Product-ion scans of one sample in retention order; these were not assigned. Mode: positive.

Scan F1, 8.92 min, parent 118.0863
104.935 -> 3
118.086 -> 100

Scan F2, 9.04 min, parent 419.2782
88.925 -> 3
132.872 -> 3
149.061 -> 2
153.158 -> 3
167.028 -> 2
167.054 -> 2
196.027 -> 3
196.113 -> 4
199.094 -> 3
205.105 -> 2
250.966 -> 3
298.280 -> 3
303.127 -> 3
322.973 -> 2
329.909 -> 3
332.941 -> 3
341.962 -> 3
352.859 -> 2
354.934 -> 2
361.095 -> 3
412.194 -> 4
419.278 -> 100

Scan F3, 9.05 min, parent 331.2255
75.025 -> 6
91.098 -> 6
105.036 -> 7
129.072 -> 5
148.897 -> 5
155.085 -> 10
157.109 -> 6
167.011 -> 6
172.034 -> 8
177.083 -> 5
191.074 -> 8
234.971 -> 5
240.273 -> 6
248.941 -> 13
254.878 -> 6
283.161 -> 7
291.119 -> 7
296.103 -> 7
299.200 -> 5
320.992 -> 5
329.225 -> 10
331.221 -> 100

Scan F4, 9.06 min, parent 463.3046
81.072 -> 4
154.086 -> 4
164.933 -> 4
188.921 -> 3
196.847 -> 3
221.918 -> 3
238.924 -> 4
245.008 -> 3
263.240 -> 4
282.053 -> 3
302.942 -> 3
308.732 -> 3
343.974 -> 4
376.290 -> 3
381.137 -> 3
383.014 -> 4
405.976 -> 4
431.274 -> 4
432.513 -> 4
434.837 -> 4
460.389 -> 3
463.303 -> 100

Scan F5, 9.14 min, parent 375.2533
89.041 -> 9
135.084 -> 9
149.057 -> 9
196.914 -> 13
242.983 -> 5
245.230 -> 8
246.044 -> 5
259.091 -> 6
261.103 -> 8
263.076 -> 9
266.866 -> 9
284.899 -> 10
325.088 -> 8
326.349 -> 7
341.895 -> 9
355.061 -> 8
355.682 -> 9
358.886 -> 6
369.127 -> 6
372.654 -> 7
373.252 -> 14
375.248 -> 100

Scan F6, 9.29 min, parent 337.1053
82.942 -> 8
86.100 -> 10
133.086 -> 7
135.109 -> 8
151.095 -> 8
169.011 -> 8
179.098 -> 8
196.962 -> 12
219.011 -> 8
220.965 -> 10
229.917 -> 8
239.032 -> 8
260.134 -> 12
274.120 -> 10
281.084 -> 8
288.881 -> 11
294.159 -> 8
296.900 -> 8
312.910 -> 8
317.180 -> 10
319.284 -> 8
337.106 -> 100

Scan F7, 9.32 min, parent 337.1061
81.071 -> 6
132.998 -> 9
154.022 -> 9
157.106 -> 7
165.058 -> 5
176.921 -> 6
203.871 -> 8
208.977 -> 8
211.040 -> 9
253.853 -> 6
262.999 -> 7
263.130 -> 6
273.134 -> 7
280.884 -> 9
294.907 -> 17
299.128 -> 12
308.904 -> 6
314.672 -> 9
319.924 -> 12
331.966 -> 9
335.149 -> 9
337.106 -> 100

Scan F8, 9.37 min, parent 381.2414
80.928 -> 4
141.079 -> 4
150.093 -> 4
184.943 -> 7
193.193 -> 4
235.140 -> 4
258.922 -> 4
261.018 -> 4
271.120 -> 4
301.168 -> 4
302.101 -> 5
311.078 -> 4
319.205 -> 4
320.910 -> 5
325.095 -> 4
326.149 -> 4
332.923 -> 4
338.386 -> 5
361.239 -> 4
368.337 -> 4
371.155 -> 4
381.241 -> 100

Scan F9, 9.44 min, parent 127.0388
85.964 -> 6
101.032 -> 6
111.041 -> 9
116.973 -> 9
127.039 -> 100

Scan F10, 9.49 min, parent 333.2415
85.099 -> 4
149.013 -> 4
151.098 -> 2
154.849 -> 3
170.158 -> 4
171.121 -> 4
173.129 -> 3
220.983 -> 2
221.888 -> 4
245.122 -> 3
251.914 -> 3
284.950 -> 3
286.124 -> 3
287.873 -> 3
291.041 -> 3
305.993 -> 3
307.041 -> 3
308.889 -> 3
317.148 -> 3
331.218 -> 11
331.302 -> 2
333.241 -> 100

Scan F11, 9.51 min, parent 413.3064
97.064 -> 4
107.087 -> 4
132.054 -> 4
137.136 -> 5
161.079 -> 5
169.097 -> 4
175.107 -> 8
189.967 -> 4
252.091 -> 4
257.196 -> 4
277.220 -> 12
295.215 -> 4
329.243 -> 5
341.118 -> 4
359.051 -> 6
364.992 -> 4
367.290 -> 6
372.176 -> 5
372.887 -> 5
378.281 -> 4
411.290 -> 10
413.302 -> 100

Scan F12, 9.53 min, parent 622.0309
203.980 -> 2
229.915 -> 2
231.910 -> 2
270.000 -> 2
287.937 -> 3
289.967 -> 2
291.941 -> 3
309.003 -> 2
311.939 -> 2
331.947 -> 2
351.956 -> 4
367.193 -> 3
393.972 -> 4
411.988 -> 2
415.973 -> 3
455.982 -> 2
477.995 -> 3
540.005 -> 9
571.390 -> 2
619.445 -> 11
620.439 -> 4
622.030 -> 100

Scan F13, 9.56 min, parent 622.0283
189.964 -> 2
247.936 -> 4
248.923 -> 2
250.918 -> 3
269.940 -> 2
274.931 -> 2
289.979 -> 2
329.958 -> 2
331.970 -> 2
371.973 -> 3
393.970 -> 4
413.982 -> 2
455.984 -> 3
475.990 -> 4
477.978 -> 3
540.016 -> 3
558.004 -> 2
619.316 -> 2
619.442 -> 65
620.369 -> 4
620.443 -> 18
622.029 -> 100

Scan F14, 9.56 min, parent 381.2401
82.078 -> 8
126.025 -> 6
141.128 -> 6
162.123 -> 5
184.921 -> 7
192.986 -> 8
209.130 -> 5
228.079 -> 6
228.130 -> 7
235.218 -> 8
266.113 -> 7
271.132 -> 6
287.943 -> 7
294.925 -> 6
295.939 -> 7
310.225 -> 7
319.911 -> 5
322.906 -> 8
339.238 -> 8
339.373 -> 9
351.990 -> 10
381.240 -> 100

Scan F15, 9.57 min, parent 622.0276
204.975 -> 1
228.909 -> 1
244.924 -> 2
245.938 -> 2
247.935 -> 4
248.913 -> 1
269.939 -> 3
270.920 -> 1
331.952 -> 3
351.960 -> 2
352.940 -> 2
393.971 -> 2
455.991 -> 3
477.992 -> 3
478.990 -> 2
510.877 -> 1
540.007 -> 3
558.020 -> 3
619.363 -> 3
619.439 -> 38
620.440 -> 13
622.030 -> 100

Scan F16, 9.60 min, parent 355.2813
113.075 -> 9
114.076 -> 7
151.041 -> 8
155.137 -> 8
156.954 -> 7
168.107 -> 8
183.051 -> 8
197.095 -> 7
202.896 -> 8
245.234 -> 9
269.935 -> 7
283.175 -> 8
286.131 -> 10
289.836 -> 10
295.289 -> 8
308.105 -> 9
310.950 -> 9
317.006 -> 9
326.143 -> 9
331.307 -> 28
332.304 -> 7
355.280 -> 100

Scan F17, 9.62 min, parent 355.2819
77.003 -> 12
81.070 -> 9
84.931 -> 5
99.063 -> 8
131.087 -> 6
139.158 -> 6
148.964 -> 7
167.023 -> 5
167.141 -> 7
175.138 -> 9
209.125 -> 6
238.997 -> 5
245.227 -> 7
246.153 -> 7
249.181 -> 6
263.239 -> 31
315.282 -> 8
316.915 -> 7
337.258 -> 6
353.225 -> 9
353.308 -> 9
355.282 -> 100

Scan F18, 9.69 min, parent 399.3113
111.115 -> 10
179.026 -> 12
191.147 -> 8
208.045 -> 12
229.199 -> 10
265.179 -> 8
287.141 -> 22
289.199 -> 8
295.895 -> 10
302.205 -> 10
321.093 -> 8
333.831 -> 13
338.317 -> 10
341.177 -> 19
351.826 -> 8
352.091 -> 15
359.135 -> 12
361.410 -> 10
377.017 -> 9
384.326 -> 10
397.340 -> 10
399.308 -> 100

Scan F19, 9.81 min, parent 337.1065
154.003 -> 15
169.010 -> 15
174.985 -> 14
185.005 -> 24
187.006 -> 16
198.921 -> 12
199.150 -> 11
210.921 -> 15
214.876 -> 11
214.997 -> 14
239.060 -> 15
253.190 -> 18
269.867 -> 12
271.093 -> 13
273.084 -> 13
297.310 -> 11
308.862 -> 17
319.226 -> 13
335.152 -> 25
335.219 -> 21
335.258 -> 43
337.108 -> 100

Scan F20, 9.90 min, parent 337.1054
136.965 -> 12
139.895 -> 14
178.011 -> 15
192.008 -> 13
206.928 -> 9
209.180 -> 12
211.763 -> 6
219.015 -> 10
255.051 -> 8
277.241 -> 13
293.840 -> 7
303.244 -> 7
308.909 -> 17
309.983 -> 11
310.872 -> 7
333.865 -> 13
335.122 -> 7
335.259 -> 36
335.293 -> 11
335.320 -> 10
337.101 -> 100

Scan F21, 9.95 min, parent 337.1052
85.102 -> 10
90.974 -> 7
104.078 -> 15
163.096 -> 7
179.087 -> 8
200.890 -> 8
218.913 -> 8
228.878 -> 11
230.864 -> 10
239.239 -> 9
255.237 -> 18
262.993 -> 9
269.862 -> 11
275.888 -> 8
277.218 -> 10
287.105 -> 14
291.883 -> 8
312.172 -> 9
321.309 -> 8
335.132 -> 10
335.257 -> 29
337.104 -> 100

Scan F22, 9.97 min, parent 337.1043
80.947 -> 40
153.162 -> 29
158.996 -> 39
172.059 -> 32
204.998 -> 28
206.884 -> 28
214.918 -> 32
221.150 -> 27
227.012 -> 33
230.886 -> 27
232.958 -> 39
240.060 -> 35
265.873 -> 37
266.259 -> 33
270.890 -> 29
295.901 -> 29
311.189 -> 80
321.286 -> 40
329.215 -> 47
330.200 -> 56
335.194 -> 28
335.250 -> 100

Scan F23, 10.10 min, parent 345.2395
133.095 -> 2
133.931 -> 2
135.004 -> 4
137.132 -> 6
163.075 -> 3
184.926 -> 5
207.073 -> 3
213.183 -> 4
243.084 -> 3
246.912 -> 4
255.234 -> 5
260.160 -> 3
264.087 -> 4
283.259 -> 3
300.916 -> 3
309.765 -> 3
322.919 -> 3
342.953 -> 3
343.045 -> 5
343.194 -> 10
343.269 -> 6
345.242 -> 100

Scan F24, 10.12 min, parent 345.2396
98.102 -> 5
137.087 -> 3
178.104 -> 5
197.009 -> 4
248.009 -> 4
255.147 -> 8
261.016 -> 6
266.912 -> 7
270.928 -> 4
272.229 -> 6
281.004 -> 6
283.225 -> 8
297.914 -> 5
303.150 -> 10
343.187 -> 14
345.241 -> 100

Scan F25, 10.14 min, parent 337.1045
89.058 -> 10
111.086 -> 13
139.146 -> 9
151.105 -> 14
171.934 -> 11
183.984 -> 12
188.158 -> 11
206.034 -> 11
213.115 -> 11
220.903 -> 10
296.897 -> 9
303.214 -> 9
304.191 -> 10
308.842 -> 10
311.904 -> 8
335.110 -> 10
335.262 -> 8
337.104 -> 100

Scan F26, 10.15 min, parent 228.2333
79.054 -> 7
83.084 -> 5
113.099 -> 6
131.083 -> 6
140.997 -> 3
142.989 -> 6
159.047 -> 4
174.059 -> 4
181.099 -> 6
185.064 -> 5
186.949 -> 6
190.077 -> 5
195.136 -> 5
196.034 -> 3
201.059 -> 4
209.128 -> 6
228.233 -> 100

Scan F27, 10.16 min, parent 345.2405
93.069 -> 4
117.067 -> 3
121.099 -> 3
177.164 -> 3
182.988 -> 3
191.187 -> 5
220.021 -> 3
225.051 -> 3
241.076 -> 3
243.214 -> 4
245.087 -> 4
251.138 -> 3
287.232 -> 3
305.241 -> 10
323.215 -> 3
325.198 -> 3
329.703 -> 3
343.061 -> 4
343.139 -> 3
343.197 -> 38
343.245 -> 6
345.241 -> 100

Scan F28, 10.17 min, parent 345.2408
105.073 -> 3
107.087 -> 9
112.927 -> 2
147.079 -> 2
163.077 -> 3
166.157 -> 3
168.943 -> 2
171.029 -> 3
186.135 -> 2
190.134 -> 3
237.096 -> 4
247.045 -> 3
249.179 -> 2
281.109 -> 4
281.149 -> 3
295.169 -> 3
305.249 -> 10
324.233 -> 4
324.994 -> 2
343.197 -> 23
343.249 -> 4
345.242 -> 100

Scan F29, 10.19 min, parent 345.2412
81.030 -> 4
119.014 -> 5
123.116 -> 4
149.010 -> 7
234.969 -> 8
235.000 -> 4
246.914 -> 9
250.091 -> 5
259.128 -> 4
269.154 -> 7
280.936 -> 8
287.237 -> 11
287.816 -> 7
302.256 -> 7
305.262 -> 9
343.153 -> 7
343.196 -> 23
343.232 -> 7
343.302 -> 5
345.240 -> 100

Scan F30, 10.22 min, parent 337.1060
83.075 -> 9
140.988 -> 31
142.998 -> 21
144.992 -> 9
167.992 -> 9
171.201 -> 12
173.027 -> 11
174.991 -> 9
179.034 -> 9
187.044 -> 10
189.002 -> 17
191.000 -> 9
194.993 -> 10
198.999 -> 11
203.012 -> 24
207.017 -> 9
209.052 -> 9
225.046 -> 14
239.042 -> 12
244.905 -> 9
294.050 -> 10
337.108 -> 100

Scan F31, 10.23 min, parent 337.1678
131.004 -> 7
140.984 -> 9
142.981 -> 6
156.987 -> 7
157.016 -> 10
169.008 -> 6
174.991 -> 10
185.012 -> 16
189.007 -> 37
193.049 -> 6
201.003 -> 6
201.021 -> 7
203.018 -> 13
209.088 -> 6
210.992 -> 7
211.025 -> 7
217.041 -> 6
225.046 -> 7
227.035 -> 13
335.168 -> 22
335.253 -> 6
337.170 -> 100

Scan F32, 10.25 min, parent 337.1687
140.983 -> 6
142.979 -> 8
155.001 -> 6
157.015 -> 6
166.999 -> 14
171.035 -> 6
174.990 -> 25
185.014 -> 5
189.006 -> 7
190.008 -> 6
191.002 -> 9
193.056 -> 7
199.024 -> 9
201.007 -> 5
203.019 -> 13
215.025 -> 6
225.046 -> 7
227.032 -> 5
239.055 -> 6
253.075 -> 6
335.141 -> 8
337.168 -> 100

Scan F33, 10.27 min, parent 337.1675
130.998 -> 17
133.103 -> 8
143.008 -> 8
151.102 -> 9
155.001 -> 18
167.005 -> 8
174.974 -> 10
179.032 -> 12
185.012 -> 11
199.002 -> 12
203.027 -> 13
207.016 -> 9
211.029 -> 9
215.026 -> 8
217.048 -> 9
227.046 -> 10
231.038 -> 8
254.163 -> 9
255.075 -> 11
335.149 -> 8
335.171 -> 16
337.169 -> 100

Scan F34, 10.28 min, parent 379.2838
80.947 -> 5
87.040 -> 7
99.121 -> 7
127.129 -> 10
140.984 -> 7
190.999 -> 8
203.021 -> 6
222.096 -> 9
271.130 -> 11
287.126 -> 5
321.238 -> 4
331.247 -> 10
337.161 -> 9
337.217 -> 12
338.167 -> 8
338.199 -> 6
355.807 -> 11
377.172 -> 16
377.262 -> 10
377.295 -> 6
379.279 -> 100

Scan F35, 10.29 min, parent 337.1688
110.973 -> 25
122.998 -> 28
131.002 -> 40
155.992 -> 26
157.017 -> 22
174.990 -> 30
175.991 -> 21
176.006 -> 28
179.014 -> 19
188.966 -> 22
189.006 -> 18
213.016 -> 22
214.138 -> 30
220.182 -> 27
223.024 -> 30
225.040 -> 36
264.074 -> 19
272.877 -> 21
296.895 -> 40
307.909 -> 25
335.167 -> 77
337.167 -> 100

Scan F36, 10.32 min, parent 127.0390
86.096 -> 10
116.974 -> 28
118.964 -> 14
127.039 -> 100

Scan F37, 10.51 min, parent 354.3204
93.037 -> 8
95.016 -> 13
117.073 -> 7
121.068 -> 7
131.074 -> 8
135.089 -> 8
139.078 -> 11
140.959 -> 7
145.095 -> 8
147.086 -> 7
158.965 -> 10
186.223 -> 9
237.193 -> 7
276.090 -> 11
313.294 -> 7
315.220 -> 11
331.305 -> 92
332.310 -> 20
333.302 -> 8
344.262 -> 8
349.342 -> 11
354.321 -> 100

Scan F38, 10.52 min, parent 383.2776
80.945 -> 6
87.049 -> 11
118.082 -> 9
127.112 -> 8
135.973 -> 5
183.141 -> 6
201.130 -> 6
245.984 -> 4
255.138 -> 8
263.058 -> 7
266.896 -> 6
308.162 -> 4
309.150 -> 4
337.332 -> 6
362.202 -> 4
381.251 -> 6
381.350 -> 8
381.414 -> 6
383.277 -> 100

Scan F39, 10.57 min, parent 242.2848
85.080 -> 5
115.038 -> 5
211.074 -> 3
234.898 -> 4
242.283 -> 100

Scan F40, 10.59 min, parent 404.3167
118.981 -> 5
120.081 -> 61
166.086 -> 100
167.092 -> 14
203.963 -> 5
204.960 -> 6
228.914 -> 6
246.194 -> 5
248.930 -> 9
282.863 -> 7
296.932 -> 5
315.779 -> 5
330.856 -> 9
342.074 -> 6
343.847 -> 6
360.162 -> 5
374.140 -> 5
376.254 -> 5
404.316 -> 35

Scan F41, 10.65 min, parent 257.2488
75.043 -> 8
85.104 -> 20
89.063 -> 13
103.075 -> 11
117.093 -> 7
121.082 -> 8
125.094 -> 8
133.977 -> 4
145.123 -> 7
150.138 -> 7
154.994 -> 6
159.143 -> 5
167.138 -> 6
184.922 -> 5
204.887 -> 5
229.044 -> 4
233.917 -> 3
237.229 -> 5
239.209 -> 5
244.071 -> 9
253.903 -> 7
257.250 -> 100

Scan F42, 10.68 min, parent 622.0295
125.986 -> 2
245.937 -> 4
269.002 -> 2
287.948 -> 2
289.945 -> 3
291.945 -> 4
292.261 -> 11
293.265 -> 2
331.957 -> 3
349.975 -> 2
393.975 -> 7
411.993 -> 3
413.983 -> 2
415.968 -> 2
455.987 -> 5
477.990 -> 5
540.012 -> 6
540.995 -> 2
558.015 -> 4
619.389 -> 3
620.373 -> 2
622.029 -> 100

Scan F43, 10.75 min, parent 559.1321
102.130 -> 9
211.007 -> 6
217.085 -> 6
223.063 -> 6
224.071 -> 8
225.075 -> 11
286.083 -> 6
287.002 -> 6
288.012 -> 5
301.064 -> 11
357.077 -> 8
358.080 -> 7
372.099 -> 12
373.667 -> 6
374.096 -> 8
446.915 -> 7
468.680 -> 6
486.759 -> 5
491.958 -> 5
508.670 -> 6
513.689 -> 7
559.132 -> 100

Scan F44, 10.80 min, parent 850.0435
87.046 -> 8
133.972 -> 7
145.088 -> 5
254.965 -> 7
257.113 -> 6
270.974 -> 5
319.939 -> 6
362.781 -> 6
391.935 -> 5
398.951 -> 5
408.818 -> 6
451.936 -> 5
529.661 -> 5
544.610 -> 5
546.717 -> 5
563.971 -> 12
655.986 -> 10
807.939 -> 8
808.005 -> 100
809.000 -> 10
813.079 -> 9
850.048 -> 17

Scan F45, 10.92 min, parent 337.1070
100.072 -> 4
129.070 -> 8
135.118 -> 10
142.127 -> 6
168.981 -> 8
184.893 -> 7
246.887 -> 10
293.899 -> 7
294.892 -> 9
296.156 -> 10
298.122 -> 7
312.956 -> 8
313.861 -> 7
337.109 -> 100

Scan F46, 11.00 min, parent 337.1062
99.045 -> 10
109.103 -> 10
123.124 -> 10
128.102 -> 7
143.081 -> 9
153.164 -> 8
242.839 -> 9
244.849 -> 8
253.092 -> 7
292.846 -> 8
297.952 -> 6
303.801 -> 9
310.849 -> 10
332.825 -> 12
335.229 -> 9
335.292 -> 6
337.105 -> 100

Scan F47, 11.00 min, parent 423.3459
95.086 -> 6
116.067 -> 7
137.128 -> 4
222.881 -> 5
276.921 -> 4
288.834 -> 4
316.820 -> 5
325.126 -> 6
348.238 -> 3
358.911 -> 6
360.819 -> 5
361.788 -> 3
367.198 -> 3
367.233 -> 5
373.247 -> 4
377.234 -> 4
421.440 -> 3
423.346 -> 100

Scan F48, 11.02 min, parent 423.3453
80.945 -> 9
82.945 -> 9
128.061 -> 8
133.066 -> 10
149.094 -> 9
150.925 -> 10
157.100 -> 9
159.123 -> 11
162.139 -> 9
175.057 -> 10
222.247 -> 12
225.972 -> 13
252.963 -> 8
270.957 -> 8
280.952 -> 7
331.266 -> 9
367.297 -> 14
383.289 -> 8
398.190 -> 8
404.121 -> 9
421.221 -> 15
423.347 -> 100

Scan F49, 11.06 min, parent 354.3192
75.025 -> 27
76.030 -> 10
117.071 -> 17
129.072 -> 9
131.093 -> 24
143.098 -> 12
147.082 -> 10
161.144 -> 8
167.191 -> 9
168.126 -> 10
184.038 -> 8
255.215 -> 10
292.916 -> 9
313.288 -> 19
314.299 -> 13
331.245 -> 10
331.305 -> 100
332.303 -> 19
343.268 -> 9
349.328 -> 26
352.289 -> 14
354.319 -> 94

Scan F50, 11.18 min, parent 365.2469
99.117 -> 50
149.023 -> 100
203.124 -> 48
242.845 -> 55
253.097 -> 50
294.087 -> 50
338.026 -> 62
360.886 -> 33
363.007 -> 93
363.077 -> 69
363.162 -> 48

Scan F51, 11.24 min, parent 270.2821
111.118 -> 12
143.088 -> 6
147.008 -> 7
160.995 -> 9
193.906 -> 12
206.190 -> 7
210.216 -> 8
227.255 -> 6
228.232 -> 17
233.227 -> 8
268.229 -> 7
270.283 -> 100

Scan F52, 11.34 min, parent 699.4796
117.097 -> 2
135.087 -> 1
184.041 -> 1
184.072 -> 11
198.857 -> 2
202.899 -> 1
204.153 -> 2
244.176 -> 3
331.238 -> 2
337.922 -> 2
389.272 -> 2
504.951 -> 1
558.956 -> 2
619.642 -> 1
622.907 -> 1
638.087 -> 2
670.975 -> 2
682.648 -> 2
689.486 -> 2
697.007 -> 13
697.494 -> 7
699.476 -> 100

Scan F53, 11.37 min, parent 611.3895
87.043 -> 3
184.885 -> 2
200.120 -> 2
206.148 -> 2
258.135 -> 3
259.175 -> 2
278.948 -> 2
279.124 -> 3
282.127 -> 2
302.073 -> 3
335.210 -> 2
361.866 -> 2
417.249 -> 3
499.775 -> 2
515.326 -> 2
558.772 -> 2
586.871 -> 3
588.386 -> 3
589.892 -> 2
608.917 -> 7
609.412 -> 14
611.390 -> 100

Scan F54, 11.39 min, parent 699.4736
80.948 -> 6
82.944 -> 7
87.044 -> 8
140.072 -> 5
175.138 -> 6
184.015 -> 7
184.075 -> 13
273.184 -> 4
291.196 -> 4
302.715 -> 5
313.725 -> 4
389.247 -> 4
610.816 -> 4
645.741 -> 4
689.477 -> 5
696.934 -> 4
697.012 -> 16
697.058 -> 6
697.397 -> 5
697.516 -> 9
697.586 -> 4
699.483 -> 100

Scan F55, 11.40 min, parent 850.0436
87.042 -> 22
234.969 -> 9
246.916 -> 9
392.190 -> 7
452.749 -> 7
469.956 -> 7
515.420 -> 8
523.431 -> 9
543.959 -> 13
563.982 -> 8
564.017 -> 7
675.980 -> 11
676.999 -> 8
685.575 -> 7
703.144 -> 9
720.791 -> 7
807.908 -> 9
807.996 -> 100
809.003 -> 19
846.587 -> 9
847.552 -> 8
850.055 -> 57

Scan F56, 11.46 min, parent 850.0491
87.043 -> 8
117.093 -> 6
140.069 -> 8
175.982 -> 6
294.140 -> 7
340.783 -> 6
360.948 -> 6
378.110 -> 8
508.047 -> 6
515.823 -> 6
543.961 -> 8
563.956 -> 7
583.975 -> 6
679.209 -> 6
730.793 -> 6
744.117 -> 6
792.493 -> 6
807.999 -> 100
808.998 -> 23
846.843 -> 6
848.296 -> 7
850.051 -> 20

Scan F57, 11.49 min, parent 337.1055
123.117 -> 48
151.098 -> 22
162.904 -> 42
200.863 -> 34
207.866 -> 44
215.074 -> 34
242.850 -> 100
243.843 -> 40
249.019 -> 66
272.047 -> 24
293.826 -> 38
317.327 -> 34
321.165 -> 38
332.850 -> 26
335.146 -> 42
335.205 -> 36
335.232 -> 86

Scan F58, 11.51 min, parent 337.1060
82.950 -> 8
151.088 -> 5
156.139 -> 5
159.080 -> 5
167.182 -> 7
172.873 -> 4
179.061 -> 6
184.899 -> 7
217.013 -> 5
233.109 -> 3
249.109 -> 4
263.248 -> 6
298.307 -> 6
299.315 -> 3
313.111 -> 4
317.142 -> 6
319.344 -> 7
337.109 -> 100

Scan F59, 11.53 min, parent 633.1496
87.046 -> 6
101.095 -> 4
175.133 -> 6
223.067 -> 6
225.042 -> 5
225.061 -> 4
268.978 -> 4
282.047 -> 5
283.049 -> 3
286.003 -> 5
287.008 -> 5
297.082 -> 4
299.065 -> 8
355.070 -> 5
357.075 -> 6
361.037 -> 4
371.098 -> 7
372.110 -> 7
373.101 -> 14
434.257 -> 3
445.115 -> 3
633.152 -> 100

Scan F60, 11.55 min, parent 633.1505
81.030 -> 12
87.045 -> 22
117.090 -> 18
171.097 -> 9
175.128 -> 9
200.123 -> 18
203.128 -> 8
204.135 -> 12
223.071 -> 11
258.171 -> 13
270.981 -> 8
289.189 -> 9
299.066 -> 18
317.209 -> 10
358.066 -> 13
371.105 -> 9
372.107 -> 11
374.124 -> 14
429.298 -> 10
448.119 -> 8
528.214 -> 11
633.150 -> 100

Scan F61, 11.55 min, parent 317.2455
134.083 -> 8
149.056 -> 13
150.058 -> 7
187.104 -> 7
200.858 -> 11
223.049 -> 10
263.906 -> 8
298.314 -> 6
315.242 -> 5
317.246 -> 100

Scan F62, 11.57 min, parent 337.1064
80.946 -> 7
82.951 -> 9
141.066 -> 7
151.053 -> 9
160.037 -> 7
176.925 -> 9
184.896 -> 7
201.167 -> 7
219.889 -> 6
226.239 -> 8
242.908 -> 7
263.235 -> 5
266.105 -> 8
285.913 -> 12
293.902 -> 9
294.911 -> 5
298.267 -> 7
298.310 -> 100
299.308 -> 13
315.895 -> 5
334.913 -> 7
335.140 -> 9

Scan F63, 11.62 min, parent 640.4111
81.031 -> 2
87.045 -> 7
88.047 -> 2
117.091 -> 2
140.073 -> 2
149.061 -> 2
166.128 -> 2
175.133 -> 2
195.099 -> 2
222.918 -> 2
267.181 -> 2
296.124 -> 3
312.889 -> 3
341.180 -> 2
429.262 -> 2
565.885 -> 2
572.697 -> 2
595.491 -> 2
616.649 -> 2
637.929 -> 7
638.433 -> 8
640.411 -> 100

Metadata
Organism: Mus musculus
Instrument: Bruker impact HD (Q-TOF)
Preparation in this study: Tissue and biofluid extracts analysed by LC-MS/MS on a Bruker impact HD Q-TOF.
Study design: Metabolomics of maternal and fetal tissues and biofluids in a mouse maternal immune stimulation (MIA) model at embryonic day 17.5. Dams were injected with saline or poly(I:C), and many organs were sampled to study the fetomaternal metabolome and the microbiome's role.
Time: embryonic day 17.5
Material: maternal liver
Treatment: saline (vehicle control)
Data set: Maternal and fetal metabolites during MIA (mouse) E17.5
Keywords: Microbiome, pregnancy, fetomaternal
